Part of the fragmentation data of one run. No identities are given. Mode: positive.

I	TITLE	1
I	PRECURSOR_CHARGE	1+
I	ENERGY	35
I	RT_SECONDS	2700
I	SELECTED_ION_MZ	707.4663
521.3997 : 0.04
595.4604 : 1.00
613.5170 : 0.03
689.2348 : 0.04

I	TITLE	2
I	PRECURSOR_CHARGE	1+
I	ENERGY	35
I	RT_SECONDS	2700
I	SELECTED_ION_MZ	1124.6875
994.5870 : 0.08
995.5957 : 0.06
1038.7217 : 0.04
1065.6216 : 1.00
1066.6104 : 0.84
1095.5740 : 0.04
1096.6936 : 0.04
1105.6260 : 0.23
1106.6780 : 0.22

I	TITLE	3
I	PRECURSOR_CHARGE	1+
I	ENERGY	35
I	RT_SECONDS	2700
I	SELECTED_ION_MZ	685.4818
204.8554 : 0.13
317.3359 : 0.39
362.7587 : 0.48
390.7864 : 0.26
404.9800 : 0.31
428.4115 : 0.13
430.3076 : 0.19
441.2596 : 0.54
508.2279 : 0.45
573.3018 : 0.31
582.1251 : 0.25
587.3895 : 1.00
605.7289 : 0.78
611.4630 : 0.34
621.5026 : 0.17
626.1057 : 0.38
641.5298 : 0.10
643.3696 : 0.15
653.2562 : 0.12
657.3618 : 0.11
667.7663 : 0.09
669.2363 : 0.10

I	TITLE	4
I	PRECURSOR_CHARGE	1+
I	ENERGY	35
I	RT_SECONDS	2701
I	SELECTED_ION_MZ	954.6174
308.1704 : 0.07
357.7372 : 0.07
475.2714 : 0.18
485.2065 : 0.25
487.3497 : 0.15
515.6838 : 0.09
573.5222 : 0.10
595.3322 : 0.30
612.8763 : 0.10
613.4883 : 1.00
675.4224 : 0.22
694.7277 : 0.09
695.5571 : 0.11
703.5215 : 0.16
757.4456 : 0.08
791.8542 : 0.10
792.6989 : 0.08
825.5283 : 0.19
842.2895 : 0.15
856.4284 : 0.19
874.9099 : 0.07
936.5413 : 0.48

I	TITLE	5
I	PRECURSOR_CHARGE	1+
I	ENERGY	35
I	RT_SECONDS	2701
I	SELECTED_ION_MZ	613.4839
241.2314 : 0.06
333.2578 : 0.08
335.3698 : 0.10
337.2750 : 0.11
341.4007 : 0.06
369.3035 : 0.05
448.3766 : 0.07
475.3610 : 0.08
489.3677 : 0.13
501.4158 : 0.07
503.4130 : 0.24
517.3633 : 0.07
521.4708 : 0.50
529.4424 : 0.10
531.5174 : 0.06
539.5141 : 0.30
543.3033 : 0.06
557.3237 : 0.10
559.4731 : 0.06
571.6135 : 0.06
577.4609 : 0.07
595.4152 : 1.00

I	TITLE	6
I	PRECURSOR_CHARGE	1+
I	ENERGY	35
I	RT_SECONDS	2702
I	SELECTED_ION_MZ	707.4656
521.4651 : 0.06
595.4894 : 1.00
613.3955 : 0.10

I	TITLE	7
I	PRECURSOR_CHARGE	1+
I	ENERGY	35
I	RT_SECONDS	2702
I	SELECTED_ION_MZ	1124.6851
994.5526 : 0.06
995.6915 : 0.05
1037.6382 : 0.03
1038.6392 : 0.03
1065.6643 : 1.00
1066.6355 : 0.89
1096.6938 : 0.03
1105.6287 : 0.22
1106.6105 : 0.24

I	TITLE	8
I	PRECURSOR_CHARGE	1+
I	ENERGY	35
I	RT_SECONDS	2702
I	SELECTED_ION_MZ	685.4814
278.7940 : 0.14
282.2853 : 0.31
320.2444 : 0.13
327.2018 : 0.36
357.2786 : 0.19
389.2659 : 0.31
394.1863 : 0.23
411.4352 : 0.07
442.1943 : 0.20
473.2502 : 0.18
489.4540 : 0.14
547.9792 : 0.26
572.9788 : 0.23
573.6201 : 1.00
579.2772 : 0.08
583.4656 : 0.06
587.5904 : 0.65
605.4250 : 0.74
621.3977 : 0.18
623.7006 : 0.14
627.0931 : 0.46
667.3822 : 0.31

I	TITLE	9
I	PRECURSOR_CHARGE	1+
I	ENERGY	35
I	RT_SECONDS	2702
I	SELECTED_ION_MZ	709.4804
429.1473 : 0.03
521.4069 : 0.04
595.6462 : 0.05
596.6435 : 0.28
597.4815 : 1.00
611.0238 : 0.05
615.5849 : 0.04

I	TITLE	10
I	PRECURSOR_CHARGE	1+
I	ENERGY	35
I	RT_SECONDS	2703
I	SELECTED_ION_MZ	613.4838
297.3465 : 0.06
333.2449 : 0.05
335.3155 : 0.09
337.3368 : 0.07
355.4122 : 0.05
369.4033 : 0.07
383.3256 : 0.05
448.3078 : 0.09
451.4131 : 0.05
489.5066 : 0.09
503.4263 : 0.20
515.4673 : 0.07
517.3122 : 0.06
521.4515 : 0.46
529.3392 : 0.11
539.5221 : 0.22
543.4843 : 0.07
555.5311 : 0.06
557.4202 : 0.11
571.4676 : 0.05
577.5417 : 0.07
595.4481 : 1.00

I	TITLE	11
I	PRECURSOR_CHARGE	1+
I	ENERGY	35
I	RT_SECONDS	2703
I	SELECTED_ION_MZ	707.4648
521.4837 : 0.03
595.5311 : 1.00
613.4984 : 0.06

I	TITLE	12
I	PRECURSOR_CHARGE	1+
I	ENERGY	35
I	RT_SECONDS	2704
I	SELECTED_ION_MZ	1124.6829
994.5898 : 0.06
995.5854 : 0.06
1038.7673 : 0.04
1065.5974 : 0.78
1066.6152 : 1.00
1096.6277 : 0.03
1105.6150 : 0.17
1106.5927 : 0.27

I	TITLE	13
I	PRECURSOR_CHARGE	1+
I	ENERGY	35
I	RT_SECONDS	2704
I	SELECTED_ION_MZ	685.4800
289.0158 : 0.31
327.3230 : 0.45
333.2862 : 0.23
349.2302 : 0.13
383.0782 : 0.22
389.2159 : 0.15
471.0092 : 0.22
494.9872 : 0.34
503.0705 : 0.52
522.7648 : 0.18
573.4317 : 0.61
577.3242 : 0.21
587.6126 : 1.00
605.5925 : 0.62
611.0955 : 0.15
620.2364 : 0.28
625.2239 : 0.38
627.4183 : 0.38
644.2913 : 0.13
649.4017 : 0.36
667.6611 : 0.14
668.9789 : 0.14

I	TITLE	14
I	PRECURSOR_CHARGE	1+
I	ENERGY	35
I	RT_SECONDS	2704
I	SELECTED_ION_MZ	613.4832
241.2202 : 0.05
261.2351 : 0.05
333.3383 : 0.10
335.2651 : 0.08
337.3561 : 0.12
351.3388 : 0.06
355.2900 : 0.05
383.4012 : 0.06
397.4137 : 0.05
448.3153 : 0.10
475.2392 : 0.06
489.4206 : 0.15
503.3424 : 0.28
515.3652 : 0.06
521.3959 : 0.53
529.4527 : 0.08
539.5174 : 0.33
543.4172 : 0.11
557.4650 : 0.12
559.5597 : 0.05
577.4637 : 0.08
595.4202 : 1.00

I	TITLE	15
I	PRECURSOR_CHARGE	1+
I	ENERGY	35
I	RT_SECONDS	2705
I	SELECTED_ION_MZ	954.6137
335.3229 : 0.07
337.1082 : 0.04
517.6584 : 0.08
521.4138 : 0.07
525.3123 : 0.05
595.5528 : 0.08
613.4756 : 1.00
660.4937 : 0.05
671.2007 : 0.05
695.2608 : 0.04
730.3903 : 0.10
757.1149 : 0.07
774.4893 : 0.14
789.4256 : 0.05
791.8163 : 0.11
792.4743 : 0.07
825.2029 : 0.04
853.4313 : 0.04
856.6279 : 0.08
859.6415 : 0.08
907.9388 : 0.05
936.4464 : 0.08

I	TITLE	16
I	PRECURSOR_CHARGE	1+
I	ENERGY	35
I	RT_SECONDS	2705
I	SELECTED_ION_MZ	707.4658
521.5199 : 0.04
539.4864 : 0.03
595.4168 : 1.00
613.4195 : 0.06

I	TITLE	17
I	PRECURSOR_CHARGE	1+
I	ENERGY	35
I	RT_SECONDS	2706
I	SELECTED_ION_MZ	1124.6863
994.6031 : 0.07
995.5673 : 0.07
1038.6543 : 0.04
1065.6206 : 0.71
1066.6250 : 1.00
1096.6163 : 0.04
1105.6661 : 0.14
1106.6426 : 0.27

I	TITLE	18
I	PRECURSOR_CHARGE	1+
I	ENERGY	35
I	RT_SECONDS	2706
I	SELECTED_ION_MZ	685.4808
287.2385 : 0.21
333.6631 : 0.39
334.9289 : 0.12
385.3945 : 0.35
416.2424 : 0.15
426.3695 : 0.14
430.2592 : 0.43
446.7659 : 0.17
460.4863 : 0.17
473.1292 : 0.12
490.0582 : 0.51
502.5093 : 1.00
579.1072 : 0.15
582.4133 : 0.16
587.4332 : 0.89
598.5734 : 0.15
605.5164 : 0.47
611.1518 : 0.47
621.1337 : 0.25
667.4809 : 0.28
668.5397 : 0.18
670.0450 : 0.18

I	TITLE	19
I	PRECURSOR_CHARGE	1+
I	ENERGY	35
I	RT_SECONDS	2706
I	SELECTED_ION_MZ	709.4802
352.8390 : 0.03
523.3600 : 0.03
596.4158 : 0.07
597.5549 : 1.00
691.4747 : 0.05

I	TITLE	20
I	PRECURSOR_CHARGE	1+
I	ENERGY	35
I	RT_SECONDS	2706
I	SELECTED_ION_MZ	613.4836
259.2673 : 0.07
313.2980 : 0.06
335.4163 : 0.07
337.3243 : 0.10
341.3699 : 0.05
355.3228 : 0.05
397.4680 : 0.06
448.3174 : 0.14
451.2652 : 0.05
475.3032 : 0.06
489.3553 : 0.06
491.4080 : 0.06
503.4256 : 0.22
517.4128 : 0.07
521.4689 : 0.41
529.4743 : 0.08
539.5413 : 0.23
543.4484 : 0.07
557.4977 : 0.10
559.4698 : 0.05
577.4671 : 0.07
595.5189 : 1.00

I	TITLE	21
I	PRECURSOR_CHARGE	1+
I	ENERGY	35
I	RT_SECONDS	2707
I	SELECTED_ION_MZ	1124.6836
994.6218 : 0.08
995.5925 : 0.07
1038.5941 : 0.04
1065.6990 : 0.85
1066.6401 : 1.00
1096.7097 : 0.04
1105.6582 : 0.17
1106.6418 : 0.27

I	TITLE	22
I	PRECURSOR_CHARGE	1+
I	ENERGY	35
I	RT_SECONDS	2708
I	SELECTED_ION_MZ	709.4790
414.1987 : 0.03
421.2350 : 0.03
499.5720 : 0.03
522.5033 : 0.08
595.4503 : 0.04
596.5887 : 0.34
597.4741 : 1.00
611.3189 : 0.09
614.4460 : 0.04
615.3306 : 0.08
690.2330 : 0.04
691.6310 : 0.10

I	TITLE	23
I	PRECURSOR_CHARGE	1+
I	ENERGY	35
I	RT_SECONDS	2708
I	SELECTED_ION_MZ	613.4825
259.1942 : 0.06
299.3595 : 0.05
333.3253 : 0.05
335.2591 : 0.06
337.2659 : 0.08
355.4091 : 0.05
383.3704 : 0.05
401.2933 : 0.05
447.4695 : 0.05
448.1821 : 0.08
489.3818 : 0.13
501.3611 : 0.06
503.3830 : 0.19
517.3721 : 0.05
521.4247 : 0.49
529.3874 : 0.10
531.6003 : 0.06
539.4871 : 0.24
543.4066 : 0.05
557.4239 : 0.09
577.4147 : 0.10
595.4639 : 1.00

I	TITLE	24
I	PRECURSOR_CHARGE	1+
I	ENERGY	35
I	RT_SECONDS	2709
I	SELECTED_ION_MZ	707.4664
539.4373 : 0.04
573.3234 : 0.03
595.4396 : 1.00
613.4711 : 0.09

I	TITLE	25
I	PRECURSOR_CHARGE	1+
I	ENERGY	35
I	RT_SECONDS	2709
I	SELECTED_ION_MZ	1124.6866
994.5737 : 0.07
995.6176 : 0.07
1038.6873 : 0.04
1065.5989 : 0.76
1066.6157 : 1.00
1096.5394 : 0.03
1105.7717 : 0.21
1106.6941 : 0.21

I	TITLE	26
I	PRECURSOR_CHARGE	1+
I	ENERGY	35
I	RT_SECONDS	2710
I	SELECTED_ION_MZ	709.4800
579.4072 : 0.03
596.7966 : 0.19
597.5981 : 1.00
611.5187 : 0.03
691.6859 : 0.03

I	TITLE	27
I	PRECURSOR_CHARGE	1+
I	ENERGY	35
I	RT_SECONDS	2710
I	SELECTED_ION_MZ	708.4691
356.3524 : 0.03
595.5640 : 0.29
596.4160 : 1.00
597.1007 : 0.04
610.3624 : 0.04
611.5081 : 0.05
614.3686 : 0.04

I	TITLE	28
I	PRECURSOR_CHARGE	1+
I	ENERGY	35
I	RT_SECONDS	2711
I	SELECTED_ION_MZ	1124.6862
994.6108 : 0.05
995.6016 : 0.07
1065.6431 : 0.56
1066.6276 : 1.00
1096.6443 : 0.03
1105.6288 : 0.11
1106.6185 : 0.26

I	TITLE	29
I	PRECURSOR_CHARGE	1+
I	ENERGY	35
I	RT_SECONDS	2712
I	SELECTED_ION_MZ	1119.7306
555.5725 : 0.23
586.2775 : 0.35
602.4377 : 0.18
665.9102 : 0.19
672.6273 : 0.23
750.4922 : 0.34
785.5554 : 0.26
798.1267 : 1.00
833.3500 : 0.28
849.5115 : 0.23
876.2046 : 0.34
914.2277 : 0.30
948.4742 : 0.30
962.6133 : 0.33
971.6155 : 0.19
1008.4115 : 0.25
1013.8455 : 0.18
1057.8201 : 0.20
1061.7760 : 0.47
1076.7515 : 0.24
1089.6331 : 0.25
1091.4877 : 0.82

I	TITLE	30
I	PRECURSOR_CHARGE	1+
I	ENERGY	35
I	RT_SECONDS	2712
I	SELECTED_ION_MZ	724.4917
230.2281 : 0.27
270.9343 : 0.31
318.3323 : 0.74
357.7673 : 0.15
367.4171 : 0.17
397.6682 : 0.22
410.9145 : 0.18
430.3869 : 0.57
489.4201 : 0.28
530.4926 : 0.34
571.1155 : 0.51
583.1784 : 0.95
593.2011 : 0.38
611.7044 : 0.16
612.4557 : 0.76
626.3882 : 0.35
627.5660 : 0.74
636.3912 : 0.72
676.0959 : 0.15
681.2968 : 0.74
691.3802 : 0.21
706.2357 : 1.00

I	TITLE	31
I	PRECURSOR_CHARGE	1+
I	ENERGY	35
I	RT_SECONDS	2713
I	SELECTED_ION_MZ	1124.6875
994.6127 : 0.08
995.6853 : 0.07
1037.6641 : 0.04
1038.6367 : 0.04
1065.6978 : 0.92
1066.6440 : 1.00
1095.6620 : 0.04
1096.7637 : 0.03
1105.7222 : 0.21
1106.7094 : 0.24

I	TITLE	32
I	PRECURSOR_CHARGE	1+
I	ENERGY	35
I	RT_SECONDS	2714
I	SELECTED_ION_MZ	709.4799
467.2964 : 0.06
500.3201 : 0.04
504.8028 : 0.03
523.5618 : 0.05
595.7020 : 0.06
596.4482 : 0.43
597.5031 : 1.00
598.1071 : 0.04
611.0569 : 0.08
615.8067 : 0.08
629.7089 : 0.04
691.0706 : 0.11
692.0593 : 0.03

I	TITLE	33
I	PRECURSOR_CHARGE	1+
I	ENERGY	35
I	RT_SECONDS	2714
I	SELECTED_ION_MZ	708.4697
560.5388 : 0.04
578.5611 : 0.04
595.5462 : 0.33
596.4911 : 1.00
613.9568 : 0.04
614.6570 : 0.08
672.6617 : 0.03
690.3343 : 0.06

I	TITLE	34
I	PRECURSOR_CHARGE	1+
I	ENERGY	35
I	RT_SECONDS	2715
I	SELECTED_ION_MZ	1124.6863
994.5387 : 0.07
995.5503 : 0.06
1038.7003 : 0.04
1065.6495 : 0.81
1066.6246 : 1.00
1096.6995 : 0.04
1105.6727 : 0.17
1106.6647 : 0.24

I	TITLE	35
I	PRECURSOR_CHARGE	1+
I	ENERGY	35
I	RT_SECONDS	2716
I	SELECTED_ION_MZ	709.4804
231.9582 : 0.03
317.2900 : 0.05
411.4612 : 0.07
428.8767 : 0.03
471.3878 : 0.05
499.1654 : 0.04
507.3798 : 0.05
522.4705 : 0.09
595.4979 : 0.07
596.6364 : 0.51
597.5024 : 1.00
611.4316 : 0.11
614.4421 : 0.10
629.3381 : 0.04
691.4645 : 0.16
692.1308 : 0.03

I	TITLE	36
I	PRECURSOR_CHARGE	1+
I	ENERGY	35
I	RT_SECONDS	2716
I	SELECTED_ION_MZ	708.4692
499.2010 : 0.03
522.6375 : 0.04
540.6651 : 0.07
560.5231 : 0.04
574.9020 : 0.05
577.5547 : 0.06
578.7197 : 0.05
595.9281 : 0.31
596.6022 : 1.00
610.5143 : 0.06
614.4012 : 0.12
691.5056 : 0.03

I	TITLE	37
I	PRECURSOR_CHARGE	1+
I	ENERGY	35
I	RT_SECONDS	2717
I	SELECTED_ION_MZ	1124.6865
994.5548 : 0.07
995.5712 : 0.08
1065.6262 : 0.85
1066.6295 : 1.00
1095.6345 : 0.03
1096.6942 : 0.04
1105.6038 : 0.20
1106.6805 : 0.25

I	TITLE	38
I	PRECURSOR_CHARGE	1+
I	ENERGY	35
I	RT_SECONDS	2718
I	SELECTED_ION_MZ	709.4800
579.4782 : 0.03
595.5657 : 0.03
596.5301 : 0.17
597.5444 : 1.00
691.4614 : 0.05

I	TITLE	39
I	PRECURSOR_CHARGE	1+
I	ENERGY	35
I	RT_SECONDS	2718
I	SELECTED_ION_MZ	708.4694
286.2706 : 0.06
305.2468 : 0.04
349.2482 : 0.04
412.3735 : 0.06
520.3558 : 0.07
521.7194 : 0.04
522.5320 : 0.06
540.7427 : 0.03
550.5583 : 0.04
566.5784 : 0.06
578.5397 : 0.06
595.9338 : 0.35
596.5901 : 1.00
609.3121 : 0.03
610.5696 : 0.07
613.3832 : 0.07
614.5900 : 0.13
652.3581 : 0.03
681.2759 : 0.04
690.3360 : 0.14

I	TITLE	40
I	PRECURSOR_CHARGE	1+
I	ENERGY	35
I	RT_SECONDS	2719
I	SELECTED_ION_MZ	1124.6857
994.5352 : 0.05
995.6256 : 0.06
1038.6375 : 0.04
1065.5999 : 0.84
1066.6112 : 1.00
1095.6173 : 0.03
1096.6178 : 0.03
1105.6515 : 0.18
1106.5940 : 0.26

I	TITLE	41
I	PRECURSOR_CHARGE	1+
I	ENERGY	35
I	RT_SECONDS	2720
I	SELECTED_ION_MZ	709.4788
522.4771 : 0.06
596.4200 : 0.26
597.4368 : 1.00
611.3376 : 0.05
614.4073 : 0.04

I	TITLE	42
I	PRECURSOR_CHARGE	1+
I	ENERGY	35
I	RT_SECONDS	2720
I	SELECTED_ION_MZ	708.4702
353.2964 : 0.05
382.2198 : 0.04
444.2905 : 0.03
509.8088 : 0.04
578.2756 : 0.03
595.6342 : 0.42
596.5123 : 1.00
613.9489 : 0.04
690.5711 : 0.06
691.5367 : 0.07

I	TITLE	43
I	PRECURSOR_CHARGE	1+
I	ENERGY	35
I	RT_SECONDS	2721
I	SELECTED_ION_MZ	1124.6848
994.5813 : 0.08
995.6490 : 0.08
1037.7183 : 0.03
1038.6519 : 0.04
1065.6760 : 1.00
1066.6261 : 0.91
1095.6584 : 0.03
1096.5758 : 0.03
1105.6981 : 0.22
1106.6670 : 0.26

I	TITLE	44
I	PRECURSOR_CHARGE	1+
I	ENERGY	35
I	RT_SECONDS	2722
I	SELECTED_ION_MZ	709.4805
596.5187 : 0.26
597.5628 : 1.00
611.3511 : 0.04
691.2945 : 0.09

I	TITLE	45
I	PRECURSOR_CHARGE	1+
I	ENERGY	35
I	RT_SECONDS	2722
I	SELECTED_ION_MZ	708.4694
574.5587 : 0.04
578.5094 : 0.03
595.5400 : 0.10
596.4865 : 1.00
614.5746 : 0.09
649.5475 : 0.03

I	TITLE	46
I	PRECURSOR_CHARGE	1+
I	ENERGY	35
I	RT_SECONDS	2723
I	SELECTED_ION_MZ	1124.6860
994.5004 : 0.05
995.5776 : 0.07
1038.7886 : 0.03
1065.5801 : 0.59
1066.6125 : 1.00
1096.6002 : 0.05
1105.6569 : 0.13
1106.6113 : 0.24

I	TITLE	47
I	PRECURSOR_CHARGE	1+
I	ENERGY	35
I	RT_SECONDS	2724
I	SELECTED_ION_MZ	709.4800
413.2157 : 0.03
467.2706 : 0.04
523.2766 : 0.03
592.8701 : 0.04
595.8488 : 0.03
596.7202 : 0.11
597.5632 : 1.00
611.5457 : 0.08
615.6551 : 0.06
691.1717 : 0.04

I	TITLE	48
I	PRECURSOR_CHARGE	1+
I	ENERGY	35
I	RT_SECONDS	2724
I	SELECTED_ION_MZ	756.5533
289.1182 : 0.11
347.7138 : 0.07
478.3640 : 0.32
496.3085 : 0.61
500.2748 : 1.00
518.1056 : 0.08
526.6507 : 0.18
559.9023 : 0.21
570.9976 : 0.10
573.5108 : 0.15
599.6850 : 0.39
607.1855 : 0.25
635.3337 : 0.08
644.0235 : 0.87
644.8049 : 0.08
658.2507 : 0.15
692.7619 : 0.10
715.6051 : 0.10
720.1408 : 0.11
720.9700 : 0.11
723.7932 : 0.12
738.4424 : 0.27

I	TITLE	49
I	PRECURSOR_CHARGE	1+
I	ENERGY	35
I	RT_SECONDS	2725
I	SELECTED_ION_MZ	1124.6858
994.6150 : 0.08
995.6882 : 0.07
1038.8232 : 0.03
1065.6753 : 0.88
1066.6696 : 1.00
1096.7654 : 0.03
1105.6257 : 0.19
1106.6184 : 0.24

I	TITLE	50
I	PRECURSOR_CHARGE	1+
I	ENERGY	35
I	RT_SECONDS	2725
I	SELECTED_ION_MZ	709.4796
579.3642 : 0.03
596.5541 : 0.13
597.4963 : 1.00
611.4398 : 0.03
691.3137 : 0.05

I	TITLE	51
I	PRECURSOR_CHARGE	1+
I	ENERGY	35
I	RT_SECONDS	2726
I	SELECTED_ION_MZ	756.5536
286.1256 : 0.09
410.2316 : 0.10
416.5043 : 0.13
476.4628 : 0.11
477.7007 : 0.13
478.3071 : 0.73
485.6907 : 0.11
496.5564 : 0.50
500.3206 : 1.00
503.2866 : 0.09
571.4741 : 0.15
585.6123 : 0.18
597.0958 : 0.10
598.6009 : 0.14
603.3672 : 0.12
623.5637 : 0.10
644.0730 : 0.38
658.4047 : 0.10
668.2455 : 0.08
710.3548 : 0.09
712.0149 : 0.08
738.2131 : 0.49

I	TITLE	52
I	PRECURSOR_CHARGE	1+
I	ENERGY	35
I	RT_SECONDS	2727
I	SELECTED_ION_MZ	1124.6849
994.7501 : 0.05
995.6096 : 0.06
1038.7194 : 0.03
1065.6500 : 0.46
1066.6071 : 1.00
1096.6195 : 0.04
1105.6598 : 0.10
1106.6235 : 0.26

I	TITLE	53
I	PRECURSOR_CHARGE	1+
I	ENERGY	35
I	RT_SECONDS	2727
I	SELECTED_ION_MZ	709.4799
283.0172 : 0.05
352.2546 : 0.04
403.1185 : 0.04
453.1475 : 0.05
489.1603 : 0.03
497.0698 : 0.04
515.6862 : 0.04
547.3769 : 0.03
566.8799 : 0.03
592.3275 : 0.03
595.5563 : 0.08
596.8012 : 0.16
597.5814 : 1.00
611.2515 : 0.09
614.7748 : 0.04
629.7037 : 0.09
678.1664 : 0.04
691.2822 : 0.07

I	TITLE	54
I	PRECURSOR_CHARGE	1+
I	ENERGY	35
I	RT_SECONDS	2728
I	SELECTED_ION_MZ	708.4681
352.3356 : 0.04
470.4953 : 0.03
480.0946 : 0.04
494.1621 : 0.04
498.4360 : 0.04
522.5078 : 0.04
538.6974 : 0.04
581.3387 : 0.05
595.5788 : 0.80
596.5469 : 1.00
610.3329 : 0.04
613.4687 : 0.09
614.5179 : 0.10
648.5424 : 0.03
689.8437 : 0.08
695.1959 : 0.03

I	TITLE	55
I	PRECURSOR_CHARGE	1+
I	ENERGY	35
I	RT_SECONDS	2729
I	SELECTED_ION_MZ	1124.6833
994.5354 : 0.08
995.5845 : 0.07
1037.6799 : 0.03
1038.6990 : 0.04
1065.6439 : 0.85
1066.5947 : 1.00
1095.6235 : 0.04
1096.5593 : 0.04
1105.6735 : 0.22
1106.6434 : 0.25

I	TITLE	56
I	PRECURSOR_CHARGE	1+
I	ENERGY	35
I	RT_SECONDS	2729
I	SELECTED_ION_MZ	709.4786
523.4523 : 0.04
561.3384 : 0.04
595.9273 : 0.05
596.8456 : 0.25
597.6162 : 1.00
611.4459 : 0.05
691.3875 : 0.04

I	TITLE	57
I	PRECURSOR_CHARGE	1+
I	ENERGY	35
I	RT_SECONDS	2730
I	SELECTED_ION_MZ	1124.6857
994.5970 : 0.07
995.5958 : 0.07
1037.7047 : 0.05
1038.6786 : 0.03
1065.6416 : 0.94
1066.6047 : 1.00
1095.6576 : 0.03
1096.6541 : 0.04
1105.6582 : 0.21
1106.6898 : 0.23

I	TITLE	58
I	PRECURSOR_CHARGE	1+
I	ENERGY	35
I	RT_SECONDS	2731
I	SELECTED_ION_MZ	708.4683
428.6848 : 0.03
452.1671 : 0.04
505.3821 : 0.03
541.4197 : 0.05
559.6236 : 0.04
577.9954 : 0.05
595.5900 : 1.00
596.4947 : 0.99
610.5590 : 0.04
613.4144 : 0.04
614.4831 : 0.11
671.9550 : 0.05
689.7448 : 0.07
690.4828 : 0.07

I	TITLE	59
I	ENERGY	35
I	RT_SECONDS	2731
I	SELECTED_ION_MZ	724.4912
213.0363 : 0.06
353.3087 : 0.10
391.2828 : 0.48
465.0978 : 0.42
480.5712 : 0.14
513.4839 : 0.17
520.6224 : 0.23
524.4404 : 0.07
530.2934 : 0.17
580.2783 : 0.07
612.5944 : 1.00
628.5906 : 0.22
666.7595 : 0.04
681.3936 : 0.23
698.4725 : 0.44
706.8389 : 0.08

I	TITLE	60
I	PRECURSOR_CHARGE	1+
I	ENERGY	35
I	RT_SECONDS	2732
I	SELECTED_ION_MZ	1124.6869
994.5806 : 0.07
995.5867 : 0.08
1038.6425 : 0.04
1065.6219 : 0.80
1066.6005 : 1.00
1096.7617 : 0.03
1105.6926 : 0.19
1106.6409 : 0.24

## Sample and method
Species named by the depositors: Brassica oleracea var. capitata
Instrument: LTQ-FT (Thermo Fisher Scientific)
This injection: cultivar: Kinkei201gou; organism: Brassica oleracea var. capitata; tissue: leaf
Study: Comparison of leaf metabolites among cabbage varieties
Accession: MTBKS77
